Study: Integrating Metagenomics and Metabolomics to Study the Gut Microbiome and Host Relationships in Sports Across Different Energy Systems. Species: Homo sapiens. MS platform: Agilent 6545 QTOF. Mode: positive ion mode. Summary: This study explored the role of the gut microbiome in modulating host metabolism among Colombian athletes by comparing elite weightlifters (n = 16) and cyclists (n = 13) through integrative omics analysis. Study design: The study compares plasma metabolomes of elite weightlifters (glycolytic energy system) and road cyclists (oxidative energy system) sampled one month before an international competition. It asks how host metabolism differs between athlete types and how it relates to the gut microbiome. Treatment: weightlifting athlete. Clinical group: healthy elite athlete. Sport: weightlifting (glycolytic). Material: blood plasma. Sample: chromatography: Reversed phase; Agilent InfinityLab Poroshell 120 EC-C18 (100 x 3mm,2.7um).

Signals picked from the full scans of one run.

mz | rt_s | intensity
347.178 | 1058 | 4.5e3
712.547 | 1058 | 2.9e3
944.471 | 1058 | 2.2e3
868.633 | 1058 | 2.1e3
627.535 | 1058 | 1.9e3
717.577 | 1058 | 1.8e3
722.555 | 1058 | 1.6e3
832.635 | 1059 | 3.2e3
816.215 | 1059 | 1.8e3
184.111 | 1059 | 1.5e3
822.600 | 1060 | 3.6e3
824.609 | 1060 | 3.2e3
793.053 | 1060 | 3.2e3
800.613 | 1060 | 2.6e3
771.650 | 1060 | 1.9e3
740.643 | 1060 | 1.7e3
817.635 | 1060 | 1.6e3
976.494 | 1060 | 1.3e3
790.621 | 1061 | 7.8e3
597.510 | 1061 | 5.3e3
755.543 | 1061 | 4.4e3
703.509 | 1061 | 4.1e3
838.236 | 1061 | 3.0e3
816.699 | 1061 | 1.7e3
772.696 | 1061 | 1.4e3
839.278 | 1061 | 1.3e3
706.540 | 1062 | 5.7e3
775.602 | 1062 | 3.5e3
755.609 | 1062 | 2.8e3
774.544 | 1062 | 2.1e3
223.064 | 1062 | 1.9e3
826.594 | 1062 | 1.7e3
825.656 | 1062 | 1.6e3
876.568 | 1062 | 1.5e3
898.646 | 1062 | 1.5e3
872.541 | 1063 | 4.5e3
816.632 | 1063 | 2.8e3
849.549 | 1063 | 2.3e3
670.470 | 1063 | 2.2e3
506.106 | 1063 | 2.0e3
860.613 | 1063 | 1.8e3
850.612 | 1063 | 1.7e3
813.552 | 1063 | 1.7e3
415.037 | 1064 | 5.3e3
752.567 | 1064 | 3.2e3
815.578 | 1064 | 2.3e3
799.640 | 1064 | 2.3e3
823.606 | 1064 | 2.1e3
890.537 | 1064 | 1.8e3
721.554 | 1064 | 1.8e3
750.600 | 1064 | 1.4e3
681.494 | 1065 | 5.8e3
595.495 | 1065 | 5.6e3
752.520 | 1065 | 2.8e3
833.645 | 1065 | 2.6e3
416.037 | 1065 | 2.5e3
674.533 | 1065 | 2.3e3
341.018 | 1065 | 2.2e3
848.649 | 1065 | 2.1e3
754.652 | 1065 | 1.4e3
773.624 | 1066 | 5.7e3
765.560 | 1066 | 4.3e3
391.285 | 1066 | 4.2e3
799.603 | 1066 | 3.8e3
522.138 | 1066 | 1.8e3
728.576 | 1066 | 1.8e3
732.663 | 1066 | 1.5e3
831.572 | 1067 | 5.3e3
922.468 | 1067 | 2.5e3
765.523 | 1067 | 2.4e3
836.673 | 1067 | 2.3e3
770.684 | 1067 | 2.2e3
772.684 | 1067 | 1.9e3
723.546 | 1067 | 1.7e3
820.581 | 1068 | 5.3e3
755.568 | 1068 | 3.2e3
540.163 | 1068 | 3.1e3
766.687 | 1068 | 3.0e3
840.588 | 1068 | 2.2e3
857.585 | 1068 | 2.1e3
753.591 | 1068 | 2.0e3
776.581 | 1068 | 1.7e3
748.032 | 1068 | 1.6e3
635.463 | 1069 | 6.2e3
807.631 | 1069 | 5.6e3
825.559 | 1069 | 3.7e3
791.627 | 1069 | 2.8e3
71.086 | 1069 | 2.1e3
924.492 | 1069 | 1.9e3
133.101 | 1069 | 1.8e3
253.253 | 1070 | 8.1e3
312.327 | 1070 | 6.1e3
889.526 | 1070 | 3.1e3
846.541 | 1070 | 2.8e3
733.611 | 1070 | 2.4e3
719.576 | 1070 | 2.2e3
825.654 | 1070 | 1.8e3
59.049 | 1071 | 5.3e3
184.088 | 1071 | 2.7e3
119.086 | 1071 | 2.4e3
826.550 | 1071 | 2.4e3
755.602 | 1071 | 2.2e3
800.578 | 1071 | 2.1e3
105.070 | 1071 | 1.8e3
930.490 | 1071 | 1.7e3
928.481 | 1071 | 1.6e3
84.946 | 1072 | 6.4e3
799.540 | 1072 | 6.3e3
317.269 | 1072 | 5.9e3
263.237 | 1072 | 5.5e3
299.259 | 1072 | 4.8e3
614.536 | 1072 | 3.3e3
840.634 | 1072 | 3.2e3
707.542 | 1072 | 2.9e3
751.547 | 1072 | 2.3e3
123.117 | 1072 | 2.1e3
245.227 | 1072 | 2.0e3
117.091 | 1072 | 1.9e3
901.484 | 1072 | 1.7e3
653.429 | 1073 | 3.7e3
813.041 | 1073 | 2.8e3
371.102 | 1073 | 2.5e3
177.113 | 1073 | 2.4e3
835.661 | 1073 | 2.3e3
111.117 | 1073 | 2.1e3
984.421 | 1073 | 1.9e3
370.356 | 1074 | 4.7e3
736.571 | 1074 | 1.7e3
655.427 | 1074 | 1.4e3
87.937 | 1075 | 6.7e3
888.514 | 1075 | 4.4e3
115.964 | 1075 | 3.4e3
799.601 | 1075 | 3.0e3
811.031 | 1075 | 2.7e3
1034.427 | 1075 | 2.5e3
799.568 | 1075 | 2.5e3
100.968 | 1075 | 2.3e3
873.498 | 1075 | 2.3e3
79.938 | 1075 | 2.3e3
733.605 | 1075 | 2.2e3
1008.426 | 1075 | 2.1e3
108.943 | 1075 | 1.8e3
722.581 | 1075 | 1.7e3
192.858 | 1075 | 1.7e3
139.988 | 1075 | 1.7e3
899.487 | 1075 | 1.7e3
250.863 | 1076 | 6.3e3
102.955 | 1076 | 5.6e3
338.377 | 1076 | 4.1e3
800.036 | 1076 | 3.8e3
812.036 | 1076 | 3.7e3
774.636 | 1076 | 3.0e3
485.358 | 1076 | 3.0e3
95.086 | 1076 | 2.6e3
62.929 | 1076 | 2.6e3
1010.430 | 1076 | 2.4e3
890.518 | 1076 | 2.4e3
872.492 | 1076 | 2.0e3
752.510 | 1076 | 2.0e3
816.622 | 1076 | 1.9e3
73.930 | 1076 | 1.9e3
77.950 | 1076 | 1.8e3
252.858 | 1077 | 5.8e3
479.334 | 1077 | 4.4e3
74.938 | 1077 | 4.3e3
90.934 | 1077 | 3.1e3
797.654 | 1077 | 2.3e3
778.577 | 1077 | 2.3e3
91.940 | 1077 | 2.2e3
615.500 | 1077 | 2.1e3
899.501 | 1077 | 1.9e3
1036.434 | 1077 | 1.7e3
910.512 | 1077 | 1.7e3
81.071 | 1077 | 1.5e3
59.931 | 1078 | 5.7e3
361.167 | 1078 | 3.1e3
151.871 | 1078 | 2.9e3
326.788 | 1078 | 2.6e3
821.592 | 1078 | 2.0e3
724.525 | 1078 | 1.9e3
150.863 | 1078 | 1.6e3
121.073 | 1078 | 1.5e3
1012.432 | 1078 | 1.3e3
887.503 | 1079 | 4.9e3
799.030 | 1079 | 3.3e3
502.331 | 1079 | 2.9e3
1032.426 | 1079 | 2.8e3
149.875 | 1079 | 2.6e3
599.505 | 1079 | 2.3e3
215.889 | 1079 | 2.2e3
352.341 | 1079 | 2.1e3
254.855 | 1079 | 1.8e3
166.878 | 1079 | 1.6e3
86.941 | 1080 | 3.8e3
798.607 | 1080 | 3.6e3
337.167 | 1080 | 3.0e3
148.868 | 1080 | 2.9e3
324.792 | 1080 | 2.3e3
575.504 | 1080 | 2.3e3
923.493 | 1080 | 2.1e3
